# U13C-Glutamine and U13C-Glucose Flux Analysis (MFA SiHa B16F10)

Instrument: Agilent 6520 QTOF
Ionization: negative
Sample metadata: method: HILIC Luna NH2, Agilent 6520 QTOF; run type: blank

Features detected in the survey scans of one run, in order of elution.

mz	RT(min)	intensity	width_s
276.101	5.04	9.3e2	18
465.159	5.05	1.5e3	6
330.992	5.07	1.3e3	116
262.070	5.07	1.1e3	20
691.976	5.07	9.9e2	55
334.144	5.09	1.7e3	142
171.138	5.14	1.5e3	38
312.905	5.15	1.3e3	15
120.036	5.15	1.2e3	26
259.921	5.15	1.1e3	48
465.160	5.22	1.5e3	15
212.076	5.22	1.1e3	16
345.091	5.24	1.1e3	19
409.238	5.24	1.0e3	12
180.034	5.25	1.3e3	14
294.889	5.25	1.1e3	34
116.962	5.25	1.1e3	24
338.897	5.27	1.4e3	152
259.922	5.29	1.0e3	30
353.138	5.30	1.3e3	28
276.100	5.32	9.3e2	23
390.965	5.34	9.4e2	72
443.130	5.35	1.4e3	113
958.973	5.35	9.8e2	94
261.057	5.37	1.9e3	103
297.029	5.39	1.8e3	56
361.186	5.39	9.8e2	36
291.098	5.40	1.6e3	19
156.946	5.40	1.5e3	70
310.987	5.42	1.2e3	7
409.232	5.42	1.0e3	5
330.915	5.45	9.3e2	21
312.907	5.47	1.3e3	22
263.105	5.47	1.1e3	32
330.995	5.49	1.2e3	11
290.065	5.54	1.1e3	17
465.166	5.55	1.6e3	12
213.151	5.55	9.5e2	15
880.015	5.57	1.2e3	12
202.054	5.59	1.4e3	91
345.015	5.60	9.8e2	8
208.934	5.62	1.8e3	162
274.052	5.62	1.0e3	26
286.102	5.64	1.6e3	109
440.873	5.64	9.2e2	36
297.027	5.65	1.6e3	7
318.148	5.65	1.4e3	106
349.079	5.65	9.2e2	10
257.925	5.67	1.6e3	58
312.908	5.67	1.1e3	4
194.058	5.67	9.2e2	13
337.896	5.70	1.6e3	18
120.038	5.72	1.8e3	8
330.992	5.72	1.1e3	18
312.904	5.74	1.0e3	7
314.900	5.75	9.5e2	11
233.047	5.77	1.9e3	148
353.144	5.77	1.1e3	12
380.905	5.79	1.6e3	265
393.290	5.79	9.9e2	60
194.056	5.82	9.7e2	23
353.138	5.84	1.3e3	43
290.064	5.85	1.2e3	16
259.116	5.85	9.7e2	13
272.883	5.87	1.5e3	217
196.994	5.89	1.2e3	39
141.016	5.90	1.3e3	110
195.035	5.90	9.2e2	14
345.012	5.92	1.2e3	7
257.927	5.92	1.1e3	12
235.181	5.92	9.4e2	51
225.081	5.94	1.2e3	42
294.889	5.94	1.1e3	33
234.923	5.94	9.7e2	21
233.923	5.97	9.3e2	22
312.907	6.00	1.1e3	31
256.236	6.00	9.6e2	75
286.105	6.02	1.3e3	14
120.038	6.02	1.1e3	12
297.029	6.04	1.6e3	51
465.162	6.04	1.5e3	12
404.981	6.04	1.1e3	16
406.160	6.05	1.7e3	66
327.029	6.05	1.1e3	32
349.074	6.05	1.0e3	15
276.100	6.09	9.5e2	13
389.309	6.15	2.0e3	254
349.078	6.19	9.8e2	13
319.147	6.24	9.2e2	11
225.079	6.29	1.1e3	26
404.976	6.29	9.4e2	7
202.055	6.30	1.1e3	22
276.101	6.30	1.0e3	7
157.121	6.32	1.8e3	12
409.236	6.32	1.2e3	6
248.046	6.34	1.0e3	41
277.123	6.39	1.3e3	10
291.103	6.40	1.6e3	13
277.120	6.40	1.2e3	26
310.993	6.42	1.0e3	19
262.075	6.44	1.0e3	19
274.882	6.44	9.6e2	17
192.910	6.47	1.0e3	67
196.994	6.47	1.0e3	52
318.148	6.50	1.4e3	94
212.077	6.50	9.1e2	36
289.116	6.52	1.2e3	8
270.207	6.55	9.3e2	14
263.045	6.57	9.2e2	8
235.181	6.60	1.0e3	124
210.931	6.60	9.4e2	90
330.994	6.64	1.1e3	40
294.890	6.64	1.1e3	60
361.185	6.64	9.6e2	53
345.013	6.67	1.3e3	88
234.078	6.67	9.4e2	31
353.138	6.69	1.3e3	43
465.168	6.72	1.6e3	26
290.062	6.72	1.4e3	79
116.929	6.74	1.6e3	23
599.233	6.74	1.2e3	169
330.918	6.74	1.1e3	97
406.160	6.75	1.7e3	51
261.060	6.75	1.6e3	13
286.100	6.75	1.5e3	6
286.049	6.75	9.4e2	19
277.122	6.77	1.3e3	10
263.102	6.77	1.2e3	67
225.081	6.79	1.7e3	49
202.055	6.79	1.5e3	12
257.925	6.79	1.2e3	81
352.855	6.79	1.1e3	15
196.904	6.80	1.8e3	81
318.150	6.82	1.2e3	16
291.101	6.84	1.9e3	31
297.029	6.85	1.6e3	16
259.921	6.85	9.2e2	48
233.047	6.89	1.7e3	62
345.017	6.89	1.2e3	12
310.994	6.92	1.2e3	10
195.034	6.95	9.6e2	13
276.103	6.95	9.5e2	14
319.144	6.95	9.5e2	19
290.059	6.97	1.1e3	15
353.136	7.00	1.3e3	18
325.029	7.02	2.0e3	95
277.121	7.04	1.1e3	12
272.100	7.05	1.8e3	9
349.077	7.05	1.2e3	52
261.124	7.05	9.2e2	33
330.991	7.07	1.1e3	51
291.101	7.09	1.8e3	29
380.904	7.09	1.4e3	12
337.901	7.10	1.5e3	11
274.051	7.14	9.8e2	10
273.102	7.15	1.2e3	15
349.078	7.19	1.0e3	24
120.037	7.20	1.4e3	69
334.146	7.22	1.4e3	9
174.060	7.24	1.7e3	11
176.896	7.27	1.9e3	45
380.909	7.27	1.4e3	8
443.131	7.27	1.2e3	15
234.081	7.27	1.0e3	16
353.143	7.27	1.0e3	9
352.858	7.29	1.4e3	37
465.165	7.30	1.6e3	23
277.119	7.30	1.1e3	21
115.077	7.30	1.0e3	24
212.075	7.30	9.5e2	12
174.059	7.34	1.9e3	259
261.058	7.34	1.7e3	60
192.911	7.34	9.8e2	38
335.902	7.35	1.8e3	280
330.992	7.35	1.0e3	13
276.102	7.39	1.2e3	10
263.101	7.39	1.1e3	9
406.161	7.40	1.5e3	71
312.905	7.42	1.4e3	100
442.138	7.42	1.1e3	35
198.955	7.44	9.3e2	33
440.872	7.44	9.2e2	55
273.102	7.44	9.2e2	17
356.995	7.45	2.0e3	155
257.925	7.45	1.4e3	69
273.096	7.47	9.8e2	26
253.073	7.47	9.8e2	8
409.237	7.50	1.2e3	18
358.882	7.50	1.0e3	63
286.103	7.52	1.5e3	73
248.045	7.52	9.7e2	49
289.120	7.55	1.3e3	9
352.858	7.57	1.3e3	118
171.138	7.57	1.1e3	114
330.919	7.57	1.0e3	60
727.993	7.57	9.2e2	65
380.905	7.59	1.7e3	89
276.102	7.59	1.1e3	8
263.104	7.60	1.3e3	49
262.073	7.62	9.3e2	40
245.102	7.64	1.0e3	19
338.897	7.65	1.4e3	79
443.132	7.65	1.1e3	25
332.270	7.67	1.2e3	36
210.929	7.67	9.8e2	11
212.076	7.69	9.1e2	10
353.137	7.70	1.4e3	37
409.230	7.70	1.1e3	6
225.150	7.72	1.1e3	17
278.152	7.74	1.8e3	18
465.168	7.74	1.6e3	12
691.975	7.74	9.9e2	53
264.158	7.74	9.3e2	14
416.141	7.75	1.2e3	19
259.921	7.75	1.0e3	68
319.140	7.75	1.0e3	21
958.971	7.75	9.8e2	93
220.064	7.77	1.2e3	38
365.107	7.77	9.4e2	22
330.994	7.79	1.3e3	43
272.102	7.80	2.0e3	231
192.070	7.80	1.8e3	172
290.063	7.80	1.5e3	48
196.906	7.82	1.5e3	114
448.991	7.82	9.3e2	17
390.964	7.85	1.1e3	92
277.117	7.87	1.1e3	14
274.879	7.87	1.1e3	13
202.054	7.94	1.5e3	181
78.919	7.99	1.0e3	10
225.080	8.00	1.4e3	110
290.991	8.00	9.7e2	9
944.941	8.02	9.3e2	84
80.917	8.04	1.2e3	12
284.268	8.05	1.0e3	70
292.986	8.07	1.4e3	9
349.080	8.07	1.0e3	7
205.052	8.07	9.7e2	14
233.049	8.09	1.9e3	13
409.232	8.10	1.2e3	7
487.083	8.10	9.3e2	14
325.032	8.12	1.1e3	5
262.077	8.12	9.3e2	10
276.102	8.14	1.2e3	19
310.994	8.15	1.0e3	13
274.881	8.17	1.3e3	48
194.055	8.17	1.1e3	9
229.161	8.17	1.1e3	8
121.029	8.17	1.0e3	13
116.964	8.17	1.0e3	8
272.884	8.19	1.3e3	30
330.993	8.19	1.2e3	18
263.104	8.22	1.2e3	55
291.102	8.24	2.1e3	67
337.899	8.24	1.9e3	129
349.080	8.24	9.9e2	8
286.102	8.25	1.4e3	26
212.077	8.25	9.5e2	14
196.995	8.27	1.3e3	62
290.059	8.27	1.1e3	7
345.091	8.27	1.1e3	8
262.072	8.27	1.1e3	14
939.999	8.27	9.8e2	16
345.015	8.30	1.1e3	35
334.144	8.32	1.8e3	79
261.125	8.32	9.3e2	13
312.906	8.35	1.2e3	50
465.162	8.39	1.4e3	6
1041.041	8.39	1.3e3	121
968.002	8.39	1.2e3	82
332.271	8.39	1.1e3	85
195.039	8.39	9.6e2	24
353.136	8.40	1.3e3	12
141.016	8.40	1.3e3	33
93.035	8.40	1.1e3	8
259.920	8.40	9.3e2	19
120.037	8.45	1.5e3	26
409.230	8.45	1.1e3	10
176.898	8.47	1.8e3	38
116.929	8.49	1.3e3	62
330.993	8.49	1.2e3	31
345.014	8.49	1.1e3	70
152.002	8.49	9.9e2	19
261.127	8.49	9.8e2	10
345.085	8.50	1.1e3	10
257.924	8.52	1.4e3	21
345.011	8.52	1.2e3	17
349.077	8.52	1.1e3	6
259.921	8.54	9.7e2	38
288.068	8.55	9.3e2	29
156.946	8.57	1.8e3	172
286.103	8.57	1.6e3	35
334.141	8.57	1.5e3	7
443.129	8.57	1.2e3	60
233.046	8.60	1.9e3	123
406.161	8.62	1.5e3	41
318.148	8.62	1.3e3	48
274.057	8.65	1.1e3	5
120.034	8.65	1.0e3	20
349.075	8.65	9.2e2	21
195.034	8.67	1.0e3	22
220.066	8.70	1.4e3	75
248.048	8.70	1.1e3	13
272.883	8.70	1.1e3	26
442.136	8.70	9.7e2	33
277.120	8.72	1.3e3	64
338.898	8.72	1.1e3	29
353.139	8.74	1.4e3	69
93.036	8.75	1.3e3	55
141.017	8.75	1.0e3	15
176.901	8.80	1.0e3	12
210.932	8.80	1.0e3	9
116.962	8.84	1.2e3	53
276.103	8.84	1.1e3	15
443.133	8.85	1.4e3	10
196.996	8.85	1.1e3	16
256.157	8.87	1.2e3	13
257.926	8.87	1.2e3	49
176.896	8.89	1.3e3	14
312.988	8.94	1.5e3	76
599.233	8.94	9.3e2	27
361.186	8.95	1.2e3	72
277.118	9.00	1.0e3	19
276.098	9.00	9.7e2	7
443.126	9.02	1.2e3	15
274.879	9.04	1.1e3	9
330.994	9.04	1.0e3	16
263.102	9.04	9.8e2	8
263.047	9.07	1.0e3	19
349.078	9.09	9.8e2	65
195.907	9.10	1.5e3	90
409.232	9.10	1.0e3	15
367.243	9.12	1.2e3	67
196.994	9.12	9.3e2	34
290.062	9.15	1.4e3	27
263.105	9.15	1.1e3	15
259.923	9.15	9.3e2	6
353.144	9.19	1.3e3	10
176.897	9.20	1.1e3	56
406.161	9.22	1.5e3	94
209.071	9.22	1.4e3	15
442.135	9.25	1.3e3	39
367.240	9.27	1.5e3	13
330.919	9.27	1.4e3	16
367.245	9.29	1.2e3	12
277.117	9.29	9.5e2	7
277.122	9.32	1.0e3	11
209.070	9.34	1.2e3	9
353.143	9.34	1.2e3	13
312.907	9.37	1.3e3	108
233.048	9.44	1.5e3	11
116.964	9.45	1.1e3	33
259.921	9.45	1.0e3	18
327.030	9.45	9.9e2	40
263.011	9.47	1.9e3	8
272.102	9.49	1.4e3	40
210.930	9.49	1.3e3	32
263.050	9.50	1.2e3	28
202.052	9.50	1.0e3	7
120.034	9.52	9.4e2	10
367.241	9.55	1.3e3	14
186.974	9.55	1.2e3	32
338.899	9.55	1.0e3	16
291.101	9.57	1.8e3	88
141.015	9.57	1.1e3	46
353.141	9.59	1.6e3	28
286.102	9.59	1.2e3	48
352.858	9.60	9.7e2	52
330.918	9.60	9.4e2	36
263.104	9.62	1.1e3	15
284.267	9.62	1.1e3	69
220.064	9.64	1.0e3	20
345.010	9.67	1.0e3	13
220.066	9.69	1.3e3	78
465.170	9.70	1.2e3	8
195.039	9.73	1.0e3	16
380.905	9.73	9.9e2	33
377.186	9.75	1.0e3	58
257.925	9.79	1.0e3	23
337.898	9.80	1.4e3	28
176.894	9.84	1.1e3	11
120.038	9.84	9.8e2	19
290.063	9.85	1.1e3	34
277.121	9.87	1.5e3	78
465.165	9.88	1.4e3	5
327.028	9.90	1.2e3	12
120.035	9.90	1.1e3	25
290.060	9.92	1.2e3	7
389.309	9.92	1.1e3	54
176.984	9.92	1.0e3	18
330.993	9.92	9.7e2	33
442.134	9.93	1.0e3	33
334.144	9.95	1.8e3	243
257.924	10.00	1.4e3	18
465.175	10.00	1.3e3	16
432.254	10.00	1.0e3	9
290.066	10.00	9.6e2	4
356.995	10.02	1.7e3	184
288.068	10.02	1.4e3	99
377.184	10.02	9.1e2	8
